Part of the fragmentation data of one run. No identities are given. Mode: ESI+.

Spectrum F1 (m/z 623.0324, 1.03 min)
>30%: 477.9887; 540.0062; 623.0324
10-30%: 331.9527; 393.9703; 413.9757; 415.9727; 455.9882; 475.9937; 541.0093; 558.0150
<10%: 204.9738; 245.9380; 287.9460; 289.9409; 329.9589; 351.9577; 353.9540; 373.9641; 395.9633; 457.9824; 559.0166

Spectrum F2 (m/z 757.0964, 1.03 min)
>30%: 644.0081
10-30%: 136.0741; 645.0157
<10%: 140.0680; 265.0303; 329.1536; 401.0447; 447.0938; 490.0980; 564.0159; 602.0117; 625.0505; 643.9370; 644.1366

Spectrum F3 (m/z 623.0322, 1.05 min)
>30%: 477.9905; 540.0068; 558.0183; 623.0341
10-30%: 331.9532; 351.9596; 393.9702; 413.9761; 415.9712; 455.9880; 475.9936; 541.0093
<10%: 269.9370; 289.9431; 291.9395; 333.9498; 352.9450; 353.9534; 373.9666; 395.9663; 457.9826; 478.9879

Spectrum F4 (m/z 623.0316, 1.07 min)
>30%: 477.9891; 540.0071; 558.0179; 623.0331
10-30%: 331.9540; 351.9611; 393.9699; 413.9780; 415.9745; 455.9877; 475.9943; 541.0107
<10%: 269.9365; 287.9459; 289.9441; 290.9297; 329.9587; 353.9560; 373.9653; 395.9691; 457.9831; 478.9903

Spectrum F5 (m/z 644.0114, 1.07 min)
>30%: 602.0257; 644.0098
10-30%: 359.1082; 603.0346
<10%: 133.0515; 142.9484; 185.0931; 233.1358; 310.9247; 348.1423; 358.1050; 373.0869; 458.0020; 465.1195; 477.9552; 505.9668; 541.9990; 617.9741; 638.0062; 638.9581; 641.0103; 641.9837

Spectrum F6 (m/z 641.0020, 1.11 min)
>30%: 602.0202
10-30%: 582.0057; 603.0072
<10%: 144.0986; 157.1013; 170.0506; 255.1439; 319.0952; 331.1589; 378.0176; 421.1403; 462.1541; 477.9875; 505.0372; 519.0042; 519.9589; 540.0089; 639.0881

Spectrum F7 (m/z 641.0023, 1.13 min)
>30%: 602.0206
10-30%: 603.0233; 622.0312
<10%: 188.0680; 189.0702; 273.1091; 343.1689; 347.1403; 349.9813; 367.0952; 398.8378; 447.1131; 469.1117; 473.1466; 478.1303; 481.1576; 539.9953

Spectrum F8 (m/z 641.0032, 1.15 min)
>30%: 602.0247
10-30%: 603.0245
<10%: 115.0755; 167.0573; 241.0705; 268.9853; 339.2260; 400.9843; 417.1830; 419.1702; 424.1158; 427.0682; 496.1341; 518.0031; 541.0085; 541.9957; 562.0007; 576.1919; 582.0009; 604.0282; 639.0102

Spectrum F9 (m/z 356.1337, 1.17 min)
>30%: 132.0827
10-30%: 116.0682; 130.0649; 133.0484; 133.0843; 178.0858; 196.1472
<10%: 110.0588; 134.0553; 161.0430; 161.0936; 180.1011; 188.0566; 202.0722; 207.1211; 214.1553; 246.1223; 251.1726; 307.0536; 309.1493; 310.1254; 354.4124

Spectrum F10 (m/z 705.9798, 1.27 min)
>30%: 602.0240; 644.0122; 705.9748
10-30%: 603.0203; 645.0187; 678.0115
<10%: 142.1122; 171.0985; 256.0990; 376.0550; 440.1293; 457.1455; 540.0418; 582.0032; 590.7302; 596.1808; 622.0381; 640.2227; 643.9489; 647.9816; 685.9633; 685.9939

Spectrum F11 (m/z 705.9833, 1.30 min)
>30%: 602.0260; 644.0111; 705.9802
10-30%: 645.0172; 685.9734
<10%: 297.1258; 380.9944; 381.1520; 383.1273; 392.1597; 475.8866; 476.1421; 505.1829; 517.8643; 545.1245; 581.9572; 582.0206; 639.9780; 646.0055; 657.9740; 677.9923; 704.0051

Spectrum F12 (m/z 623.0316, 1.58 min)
>30%: 477.9893; 540.0060; 558.0170; 623.0326
10-30%: 331.9538; 393.9696; 413.9759; 415.9732; 455.9871; 475.9934; 541.0085
<10%: 269.9366; 287.9491; 289.9438; 290.9260; 333.9484; 351.9593; 353.9550; 373.9621; 395.9660; 457.9853; 478.9836

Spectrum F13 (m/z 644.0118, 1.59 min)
>30%: 602.0256; 644.0098
10-30%: 125.9923; 540.0082; 603.0237
<10%: 120.0090; 199.1406; 267.9371; 277.9307; 345.1543; 373.9690; 455.9878; 506.0643; 540.2224; 542.0040; 546.2224; 562.0184; 582.0025; 582.0366; 619.9666; 637.9370; 640.9966

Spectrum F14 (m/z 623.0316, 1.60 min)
>30%: 477.9888; 540.0063; 558.0171; 623.0330
10-30%: 331.9530; 393.9690; 413.9775; 415.9718; 455.9879; 475.9923; 541.0101
<10%: 289.9424; 290.9283; 291.9389; 351.9608; 353.9560; 373.9625; 457.9816; 478.9898

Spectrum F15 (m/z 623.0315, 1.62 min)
>30%: 477.9887; 540.0045; 623.0312
10-30%: 393.9693; 413.9754; 415.9714; 455.9869; 475.9931; 541.0099; 558.0170
<10%: 289.9431; 290.9253; 291.9389; 329.9572; 331.9529; 333.9507; 351.9573; 353.9534; 373.9639; 395.9668; 457.9804; 478.9876

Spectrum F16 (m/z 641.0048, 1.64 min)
>30%: 602.0202
10-30%: 582.0104; 603.0366; 641.0035
<10%: 171.0835; 230.0762; 276.9312; 309.9994; 331.9397; 346.1660; 376.1949; 418.1049; 427.1595; 455.9850; 466.0981; 501.9900; 518.0162; 522.0112; 539.9940; 542.0057; 557.9981; 601.9323

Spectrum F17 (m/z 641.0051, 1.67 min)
>30%: 602.0214
10-30%: 582.0034; 603.0429; 622.0287; 641.0089
<10%: 216.0918; 303.1162; 316.0455; 349.2223; 393.9730; 444.0026; 451.0871; 457.9622; 478.0316; 520.0093; 539.9964; 549.1190; 562.0029; 604.0311

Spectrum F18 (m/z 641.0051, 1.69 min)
>30%: 602.0164; 603.0218
10-30%: 443.1100; 518.0044; 540.0015; 621.9956; 622.0289; 637.9687
<10%: 150.0428; 211.0806; 310.0141; 337.2120; 339.1609; 391.9305; 561.9918; 582.0188; 583.0322; 633.0150

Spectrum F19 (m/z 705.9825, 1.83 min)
>30%: 602.0294; 644.0170; 705.9858
10-30%: 622.0308; 645.0134
<10%: 326.1509; 387.0976; 439.2036; 501.0804; 557.1859; 582.0239; 603.0225; 644.6619; 646.0031; 653.1782

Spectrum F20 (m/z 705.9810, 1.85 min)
>30%: 602.0243; 644.0116; 705.9817
10-30%: 645.0104
<10%: 117.9418; 173.0130; 268.9874; 316.1026; 321.0162; 325.9200; 360.0179; 366.1407; 409.0782; 562.0175; 622.0328; 644.9638; 645.9570; 646.1062; 657.0798; 659.8273; 685.9946

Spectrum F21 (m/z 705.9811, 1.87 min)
>30%: 644.0169; 705.9737
10-30%: 573.9606; 602.0269; 645.0134
<10%: 170.0773; 209.0865; 236.8450; 260.0217; 316.0326; 498.0976; 538.8555; 582.0089; 641.9484; 644.9530; 646.0129; 657.9775; 703.9659

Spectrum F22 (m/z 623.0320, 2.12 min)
>30%: 477.9888; 540.0060; 558.0164; 623.0320
10-30%: 331.9551; 393.9708; 413.9785; 415.9727; 455.9869; 475.9935; 541.0081
<10%: 287.9479; 289.9424; 290.9274; 291.9382; 329.9568; 333.9511; 351.9604; 395.9655; 457.9815; 478.9823; 559.0209

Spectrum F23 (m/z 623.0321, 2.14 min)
>30%: 477.9892; 540.0053; 558.0165; 623.0324
10-30%: 331.9536; 393.9707; 413.9759; 415.9730; 455.9871; 475.9931; 541.0083
<10%: 287.9467; 289.9436; 290.9260; 291.9383; 351.9601; 352.9461; 353.9534; 373.9661; 395.9675; 457.9821; 478.9895

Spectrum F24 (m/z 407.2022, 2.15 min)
>30%: 133.0501; 262.1289
10-30%: 130.0895; 144.1061; 244.1179
<10%: 115.0405; 147.0833; 169.1052; 200.0743; 213.0285; 215.1105; 216.1296; 229.1575; 230.1103; 232.9250; 271.0877; 284.0865; 287.1194; 319.1949; 337.1993; 339.2170; 359.2399

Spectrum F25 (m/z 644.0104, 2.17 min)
>30%: 602.0242; 644.0135
10-30%: 143.1205; 518.0044; 540.0002; 603.0136; 619.9717; 637.9805
<10%: 249.9602; 262.9640; 289.1032; 343.0264; 365.1114; 367.0901; 373.9755; 385.9936; 475.9874; 497.9814; 582.0211; 604.0128; 620.9626; 640.9964

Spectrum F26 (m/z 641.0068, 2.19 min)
>30%: 602.0234
10-30%: 582.0099
<10%: 101.0758; 186.0849; 213.1591; 256.0076; 268.0981; 276.1394; 287.1403; 345.0712; 345.2359; 353.1765; 354.0765; 367.2010; 389.2800; 401.4807; 478.0157; 483.2001; 603.0366; 622.0272; 637.9733

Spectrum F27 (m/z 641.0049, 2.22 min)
>30%: 602.0275
10-30%: 518.0008; 603.0311; 622.0266
<10%: 182.0934; 225.1268; 247.0296; 274.1439; 299.1682; 329.9925; 353.1687; 413.1672; 423.2297; 425.2068; 458.9823; 485.6854; 518.2074; 519.0036; 604.0452; 622.6592; 637.9874; 641.0068

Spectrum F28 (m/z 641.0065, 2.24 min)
>30%: 602.0250
10-30%: 540.0197; 603.0241; 641.0041
<10%: 136.0715; 143.1141; 185.0910; 212.1115; 232.1039; 241.0975; 249.0607; 327.0802; 333.1633; 338.0029; 367.1048; 368.1411; 402.1540; 455.9855; 478.0025; 562.0176; 580.1813; 639.3251

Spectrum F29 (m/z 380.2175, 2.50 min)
>30%: 136.0749
10-30%: 110.0737; 120.0812; 137.0815; 185.0960; 199.1167; 235.1462; 259.1638
<10%: 102.0595; 107.0895; 116.0646; 126.0907; 133.0502; 143.0879; 192.1175; 216.1248; 223.1066; 235.1281; 263.1408; 281.1544; 336.2040; 378.1391

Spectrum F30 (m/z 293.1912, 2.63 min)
>30%: 202.1095
10-30%: 102.0913; 123.1174; 145.0529; 193.1424
<10%: 120.0823; 124.1213; 203.1152; 228.1247

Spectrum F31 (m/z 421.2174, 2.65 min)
>30%: 133.0506; 144.1023; 262.1299; 276.1443
10-30%: 258.1326; 277.1488; 363.1637
<10%: 98.0988; 110.0715; 115.0405; 119.0370; 120.0831; 157.1069; 185.0594; 185.0952; 187.1068; 204.1107; 243.1744; 263.1375; 265.1127; 293.1195; 405.1729

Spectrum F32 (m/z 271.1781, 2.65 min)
>30%: 145.0512; 202.1080; 258.1684
10-30%: 123.1187; 124.1217; 140.1400; 185.0879; 194.0681; 203.1085; 228.1174; 240.1555
<10%: 98.0892; 101.0265; 102.0863; 111.0760; 120.0806; 139.0774; 189.1649; 213.0725; 225.1704; 226.1070; 260.3257

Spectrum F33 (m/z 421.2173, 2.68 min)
>30%: 133.0510; 276.1451
10-30%: 144.1027; 258.1339; 262.1288; 277.1476; 363.1628
<10%: 98.0979; 115.0416; 120.0821; 134.0527; 136.0737; 161.0430; 230.1405; 243.1759; 244.1183; 364.1697; 421.2180

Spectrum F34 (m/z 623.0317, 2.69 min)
>30%: 477.9877; 540.0054; 558.0154; 623.0305
10-30%: 331.9532; 393.9702; 413.9773; 415.9716; 455.9873; 475.9929; 541.0070
<10%: 287.9478; 289.9423; 291.9371; 329.9590; 333.9496; 351.9596; 353.9577; 395.9640; 457.9823; 478.9888; 559.0222

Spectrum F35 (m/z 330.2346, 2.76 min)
>30%: 116.1081; 171.1492
10-30%: 110.0755; 115.0415; 123.1187; 128.1098; 129.1055; 166.0616; 173.1259; 185.1611; 200.0845; 220.1097; 237.1330
<10%: 116.0727; 119.0523; 124.1224; 142.1216; 178.1297; 186.1674; 198.1846; 234.1215; 261.1414

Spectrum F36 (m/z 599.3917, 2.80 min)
>30%: 184.1716; 216.1229; 298.2006; 385.2745; 599.3904
10-30%: 102.0935; 123.1197; 157.1063; 166.1611; 169.1346; 185.1720; 217.1247; 259.1195; 276.1440; 285.1797; 386.2726
<10%: 187.0995; 202.1049; 212.1053; 286.1869; 299.2047; 499.3035

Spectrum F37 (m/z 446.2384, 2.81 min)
>30%: 102.0930; 446.2359
10-30%: 103.0956; 116.0740; 123.1159; 128.1096; 145.0513; 158.1186; 185.1598; 201.1243
<10%: 110.0728; 123.0952; 129.1053; 136.0779; 144.0682; 162.0753; 185.0990; 186.1229; 187.1120; 215.1008; 215.1410; 240.1361

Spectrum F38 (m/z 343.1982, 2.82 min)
>30%: 202.1079
10-30%: 123.1188; 145.0491; 187.1442; 199.1808
<10%: 102.0911; 116.0728; 120.0815; 162.0774; 184.0650; 185.0982; 203.1066; 211.1222; 228.1246; 229.1554; 239.1222

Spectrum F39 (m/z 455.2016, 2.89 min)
>30%: 133.0508; 262.1287
10-30%: 144.1035; 178.0855; 239.0887; 244.1170; 263.1336
<10%: 115.0376; 122.0646; 130.0880; 132.0816; 136.0771; 161.0452; 215.1353; 216.1220; 245.1217; 277.1496; 452.2172; 453.2139

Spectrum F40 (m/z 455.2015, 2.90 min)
>30%: 133.0511; 239.0905; 244.1180; 262.1278
10-30%: 130.0865; 136.0779; 144.1036; 178.0869; 263.1319
<10%: 116.0742; 117.1047; 129.0627; 130.0550; 131.1198; 146.0608; 179.0317; 181.0647; 185.0598; 215.1363; 216.1240; 228.1377; 240.0928

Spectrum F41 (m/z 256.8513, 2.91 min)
>30%: 102.0929; 123.1185; 145.0494; 202.1067
10-30%: 227.1347
<10%: 95.0888; 110.0753; 124.1187; 126.0591; 129.1005; 144.0682; 146.0486; 157.1083; 162.0799; 166.1665; 184.1001; 184.1682; 197.1297; 203.1100; 219.1403; 228.0977; 245.1523

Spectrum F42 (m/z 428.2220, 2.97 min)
>30%: 185.0977; 186.1045
10-30%: 127.0321
<10%: 116.0756; 126.0263; 157.0991; 171.0215; 185.1677; 197.1299; 213.1624; 214.1580; 215.1343; 384.2272

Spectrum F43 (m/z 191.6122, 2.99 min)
>30%: 127.0343; 185.1001
10-30%: 107.0899; 126.0266; 153.1293; 186.1044
<10%: 97.0552; 107.0627; 114.0281; 129.0294; 130.0654; 135.0420; 139.9858; 143.0099; 154.0179; 155.0210; 157.0623; 163.0890; 167.0850; 173.0935; 175.0536; 187.0932

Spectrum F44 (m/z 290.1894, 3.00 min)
>30%: 145.0508; 202.1080
10-30%: 102.0934; 123.1200
<10%: 95.0880; 99.0442; 120.0852; 179.0366; 203.1100; 228.1212; 245.1510; 284.1841

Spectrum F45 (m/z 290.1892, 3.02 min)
>30%: 202.1083
10-30%: 102.0934; 123.1179; 145.0516
<10%: 110.0733; 162.0756; 183.0981; 184.0961; 203.1172; 227.1396; 228.1276; 229.1276; 235.1224; 245.1448; 247.0511; 284.1855

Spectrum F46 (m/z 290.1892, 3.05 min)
>30%: 145.0491; 202.1083
10-30%: 102.0932; 123.1182; 203.1113
<10%: 95.0876; 97.0755; 120.0802; 124.1199; 128.1082; 140.1425; 144.0697; 162.0774; 198.0971; 201.1223; 227.1366; 228.1232; 231.0952; 245.1464; 247.0504; 284.1876

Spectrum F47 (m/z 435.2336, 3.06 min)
>30%: 133.0503; 202.1080; 276.1439
10-30%: 123.1177; 258.1334
<10%: 98.0977; 99.0451; 102.0938; 110.0754; 120.0804; 134.0539; 135.0522; 136.0736; 144.1018; 145.0518; 161.0429; 201.1205; 240.1222; 257.1892; 259.1364; 266.0778; 284.1802

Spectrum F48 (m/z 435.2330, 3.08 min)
>30%: 133.0512; 276.1463
10-30%: 144.1022; 202.1073; 258.1349; 277.1481
<10%: 98.0989; 123.1172; 134.0531; 161.0443; 230.1376; 257.1877; 259.1354; 435.2341

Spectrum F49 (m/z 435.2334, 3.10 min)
>30%: 133.0507; 276.1444
10-30%: 144.1023; 258.1344; 277.1479
<10%: 98.0986; 115.0400; 134.0539; 161.0457; 202.1080; 230.1398; 240.1231; 259.1360; 278.1493

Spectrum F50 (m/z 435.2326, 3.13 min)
>30%: 133.0496; 276.1435
10-30%: 144.1024; 258.1317; 277.1474
<10%: 98.0978; 102.0931; 115.0398; 134.0541; 201.1240; 202.1053; 230.1377; 257.1841

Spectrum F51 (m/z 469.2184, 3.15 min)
>30%: 133.0511; 276.1433
10-30%: 144.1016; 258.1317; 277.1450
<10%: 98.0965; 115.0424; 116.0727; 120.0829; 129.1023; 134.0533; 136.0743; 161.0408; 178.0878; 182.0782; 190.0731; 197.1315; 214.1587; 215.1418; 230.1403; 242.1483; 271.1406

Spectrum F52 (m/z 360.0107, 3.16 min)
>30%: 110.0725; 116.0723; 130.0558; 132.1048; 169.0673; 178.0509; 185.0955; 186.1095; 194.0883; 200.0967; 210.1379; 217.0849; 228.0825; 229.0918; 239.1605; 265.1115; 266.1203; 287.1556; 299.1089; 314.1848; 325.1524; 341.1916

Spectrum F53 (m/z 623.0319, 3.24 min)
>30%: 477.9887; 540.0062; 558.0164; 623.0311
10-30%: 331.9535; 393.9708; 413.9773; 415.9727; 455.9877; 475.9933; 541.0076
<10%: 287.9481; 289.9425; 329.9565; 333.9498; 351.9601; 353.9558; 373.9654; 411.9803; 457.9821; 478.9876; 559.0214

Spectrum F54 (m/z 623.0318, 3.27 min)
>30%: 477.9877; 540.0056; 558.0170; 623.0323
10-30%: 331.9528; 393.9705; 413.9759; 415.9716; 455.9885; 475.9936; 541.0060
<10%: 269.9375; 287.9469; 289.9426; 290.9259; 351.9597; 353.9532; 373.9621; 395.9670; 457.9826; 478.9864; 559.0163

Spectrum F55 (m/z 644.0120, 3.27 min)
>30%: 641.3029
10-30%: 201.1245; 583.3016; 584.3098; 602.0295; 603.0206; 642.3093; 644.0121
<10%: 110.0703; 130.0885; 175.0830; 180.0979; 213.1237; 226.1182; 253.0983; 258.0834; 301.1523; 322.0386; 344.1443; 359.2180; 399.1909; 617.9689

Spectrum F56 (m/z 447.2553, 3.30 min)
>30%: 429.2446; 447.2553
10-30%: 231.0831
<10%: 110.0728; 146.0559; 146.1170; 156.0717; 157.0619; 159.0932; 175.1214; 199.1821; 202.1038; 217.1056; 232.0859; 275.1048; 281.1409; 371.2422; 389.2465; 411.2383; 430.1932; 430.2483; 431.2654

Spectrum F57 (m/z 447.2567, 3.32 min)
>30%: 429.2458; 447.2553
10-30%: 110.0735; 120.0827; 231.0836; 275.1068; 411.2289
<10%: 158.1153; 159.0897; 172.0624; 183.1138; 185.0949; 191.1162; 201.1283; 217.1085; 223.1639; 291.1401; 389.2502; 393.2242; 430.2503; 431.2498; 445.2350

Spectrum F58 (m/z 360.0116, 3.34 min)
>30%: 202.1083; 216.1239
10-30%: 99.0460; 123.1189; 159.0649; 203.1144; 217.1261
<10%: 115.0401; 124.1243; 145.0505; 160.0706; 176.0951; 199.1807; 218.1249; 227.1410; 228.1187; 245.1483; 250.1524; 271.1673; 324.2115

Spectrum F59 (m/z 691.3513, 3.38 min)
>30%: 233.1637; 261.1596; 318.1803
10-30%: 120.0848; 205.0960; 290.1813; 319.1830; 403.2648; 431.2589; 432.2653
<10%: 143.1213; 160.0934; 179.0462; 201.1197; 206.1010; 213.1240; 234.1671; 273.1640; 305.1466; 371.1750; 602.0281; 622.0121

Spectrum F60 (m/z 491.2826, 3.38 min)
>30%: 275.1107; 473.2717; 491.2849
10-30%: 455.2608
<10%: 116.0743; 123.1163; 144.1006; 158.1159; 182.0803; 186.1125; 201.1289; 202.1057; 216.1199; 217.1094; 229.1552; 244.0776; 276.1101; 329.2307; 415.2646; 433.2776; 456.2646; 474.2749

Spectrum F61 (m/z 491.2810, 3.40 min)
>30%: 275.1082; 491.2811
10-30%: 120.0835; 228.1220; 285.1815; 455.2583; 473.2758
<10%: 145.0408; 175.0863; 182.0967; 184.1663; 185.1030; 187.1081; 192.1019; 202.1053; 213.1265; 216.1226; 217.1025; 245.1330; 271.0694; 319.1306; 474.2841

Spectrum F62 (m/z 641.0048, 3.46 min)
>30%: 602.0250; 603.0261
10-30%: 186.1074; 213.1226; 220.1039; 249.1284; 640.9975
<10%: 133.0608; 154.0411; 230.1037; 243.1347; 244.1550; 252.1014; 259.0677; 317.1533; 392.1479; 397.2073; 514.3128; 518.0098; 557.1890; 558.3168; 604.0357

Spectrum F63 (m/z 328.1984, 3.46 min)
>30%: 145.0487; 202.1067; 216.1217
10-30%: 123.1205; 157.1372; 159.0704; 169.0977; 186.1061; 203.1130; 227.1391; 284.1966
<10%: 95.0888; 102.0930; 115.0883; 146.1208; 159.1173; 175.0860; 177.0578; 184.0876; 200.0883; 220.1227; 251.1232

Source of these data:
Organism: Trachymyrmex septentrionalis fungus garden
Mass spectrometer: maXis
Extract: dichloromethane:methanol 2:1
Method: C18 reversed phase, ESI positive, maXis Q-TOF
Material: fungus garden
Dataset: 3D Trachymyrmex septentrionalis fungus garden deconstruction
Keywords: Trachymyrmex septentrionalis, Fungus garden
